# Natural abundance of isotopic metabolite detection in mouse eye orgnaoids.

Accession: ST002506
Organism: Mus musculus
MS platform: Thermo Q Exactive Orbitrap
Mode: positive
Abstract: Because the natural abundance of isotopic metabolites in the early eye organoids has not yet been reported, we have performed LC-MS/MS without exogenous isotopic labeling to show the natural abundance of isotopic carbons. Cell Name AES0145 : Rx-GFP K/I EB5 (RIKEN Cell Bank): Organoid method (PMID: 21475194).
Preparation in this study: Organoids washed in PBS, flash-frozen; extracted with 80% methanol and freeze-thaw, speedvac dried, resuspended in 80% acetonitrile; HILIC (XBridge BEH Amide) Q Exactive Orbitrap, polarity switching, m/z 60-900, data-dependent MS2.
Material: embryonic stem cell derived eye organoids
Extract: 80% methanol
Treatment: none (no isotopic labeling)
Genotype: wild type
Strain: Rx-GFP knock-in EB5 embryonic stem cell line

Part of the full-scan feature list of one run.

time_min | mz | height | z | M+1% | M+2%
14.57 | 650.9927 | 1.4e5 | - | - | -
14.57 | 176.0989 | 1.2e5 | - | - | -
14.57 | 158.0299 | 1.1e5 | - | - | -
14.57 | 129.1385 | 7.9e4 | - | - | -
14.60 | 884.0165 | 3.6e5 | - | - | -
14.60 | 622.9747 | 1.9e5 | - | - | -
14.60 | 230.1197 | 1.7e5 | - | - | -
14.62 | 104.9884 | 9.0e5 | - | - | -
14.62 | 128.9482 | 1.8e5 | - | - | -
14.62 | 625.9825 | 1.3e5 | - | - | -
14.65 | 814.4974 | 2.1e5 | - | - | -
14.65 | 104.9800 | 2.0e5 | - | - | -
14.65 | 82.9448 | 1.5e5 | - | - | -
14.68 | 186.9662 | 1.6e5 | - | - | -
14.68 | 268.9485 | 1.5e5 | - | - | -
14.68 | 185.1295 | 8.4e4 | - | - | -
14.68 | 91.9718 | 7.1e4 | - | - | -
14.70 | 186.9882 | 9.4e5 | - | - | -
14.70 | 269.0134 | 9.1e5 | - | - | -
14.70 | 187.0041 | 7.6e5 | - | - | -
14.70 | 351.0233 | 3.4e5 | - | - | -
14.70 | 123.0916 | 1.1e5 | - | - | -
14.70 | 664.9951 | 1.0e5 | - | - | -
14.70 | 102.0653 | 9.6e4 | - | - | -
14.70 | 152.1067 | 8.4e4 | - | - | -
14.70 | 147.0841 | 6.5e4 | - | - | -
14.73 | 638.5117 | 2.1e5 | - | - | -
14.73 | 486.4881 | 1.0e5 | - | - | -
14.73 | 662.9734 | 9.8e4 | - | - | -
14.73 | 84.5562 | 8.3e4 | - | - | -
14.76 | 64.0172 | 1.0e6 | - | - | -
14.78 | 704.9780 | 1.5e5 | - | - | -
14.78 | 240.0328 | 1.2e5 | - | - | -
14.78 | 515.0387 | 1.1e5 | - | - | -
14.78 | 354.0083 | 9.1e4 | - | - | -
14.78 | 222.1307 | 7.5e4 | - | - | -
14.78 | 93.6670 | 6.1e4 | - | - | -
14.81 | 187.0075 | 2.7e5 | - | - | -
14.81 | 703.4733 | 2.7e5 | - | - | -
14.81 | 572.9649 | 1.3e5 | - | - | -
14.81 | 666.9845 | 1.0e5 | - | - | -
14.81 | 84.5553 | 7.5e4 | - | - | -
14.84 | 105.0046 | 2.2e5 | - | - | -
14.84 | 64.0219 | 1.6e5 | - | - | -
14.84 | 269.0493 | 1.4e5 | - | - | -
14.84 | 186.9666 | 1.3e5 | - | - | -
14.84 | 187.0250 | 1.3e5 | - | - | -
14.84 | 187.0637 | 9.0e4 | - | - | -
14.86 | 895.9980 | 3.2e5 | - | - | -
14.86 | 128.9580 | 1.7e5 | - | - | -
14.86 | 582.9942 | 1.4e5 | - | - | -
14.86 | 137.0685 | 1.4e5 | - | - | -
14.86 | 751.9589 | 1.1e5 | - | - | -
14.86 | 121.9694 | 6.5e4 | - | - | -
14.89 | 691.4935 | 3.8e5 | - | - | -
14.89 | 170.1173 | 1.3e5 | - | - | -
14.89 | 104.9631 | 1.2e5 | - | - | -
14.89 | 821.9823 | 1.1e5 | - | - | -
14.89 | 322.0354 | 8.8e4 | - | - | -
14.92 | 64.0176 | 7.1e5 | - | - | -
14.92 | 350.9832 | 2.6e5 | - | - | -
14.92 | 432.9729 | 2.0e5 | - | - | -
14.92 | 576.4763 | 1.5e5 | - | - | -
14.92 | 732.9939 | 1.5e5 | - | - | -
14.92 | 584.9815 | 1.4e5 | - | - | -
14.92 | 833.9623 | 1.1e5 | - | - | -
14.94 | 104.9981 | 2.5e5 | - | - | -
14.94 | 64.0188 | 2.2e5 | - | - | -
14.97 | 64.0174 | 8.1e5 | - | - | -
14.97 | 669.9580 | 1.2e5 | - | - | -
14.97 | 350.9716 | 1.2e5 | - | - | -
14.97 | 695.9877 | 9.6e4 | - | - | -
15.00 | 64.0180 | 5.4e5 | - | - | -
15.00 | 539.4698 | 2.0e5 | - | - | -
15.00 | 505.9535 | 1.8e5 | - | - | -
15.00 | 691.9935 | 1.6e5 | - | - | -
15.00 | 161.9926 | 1.3e5 | - | - | -
15.00 | 874.9643 | 1.1e5 | - | - | -
15.00 | 382.0149 | 1.0e5 | - | - | -
15.00 | 226.9993 | 9.9e4 | - | - | -
15.02 | 104.9960 | 7.8e5 | - | - | -
15.02 | 628.9557 | 1.6e5 | - | - | -
15.02 | 532.9808 | 9.6e4 | - | - | -
15.02 | 286.9773 | 9.2e4 | - | - | -
15.05 | 632.9499 | 1.8e5 | - | - | -
15.05 | 587.9559 | 1.5e5 | - | - | -
15.05 | 218.0091 | 8.8e4 | - | - | -
15.05 | 613.9857 | 8.7e4 | - | - | -
15.05 | 380.0274 | 8.3e4 | - | - | -
15.08 | 636.9437 | 3.2e5 | - | - | -
15.08 | 726.9333 | 3.1e5 | - | - | -
15.08 | 294.9633 | 3.0e5 | - | - | -
15.08 | 368.9719 | 2.6e5 | - | - | -
15.08 | 546.9544 | 2.5e5 | - | - | -
15.08 | 146.0132 | 1.7e5 | - | - | -
15.08 | 382.9485 | 1.5e5 | - | - | -
15.08 | 404.9724 | 1.2e5 | - | - | -
15.08 | 156.9847 | 1.2e5 | - | - | -
15.08 | 187.0224 | 1.0e5 | - | - | -
15.08 | 192.0395 | 8.4e4 | - | - | -
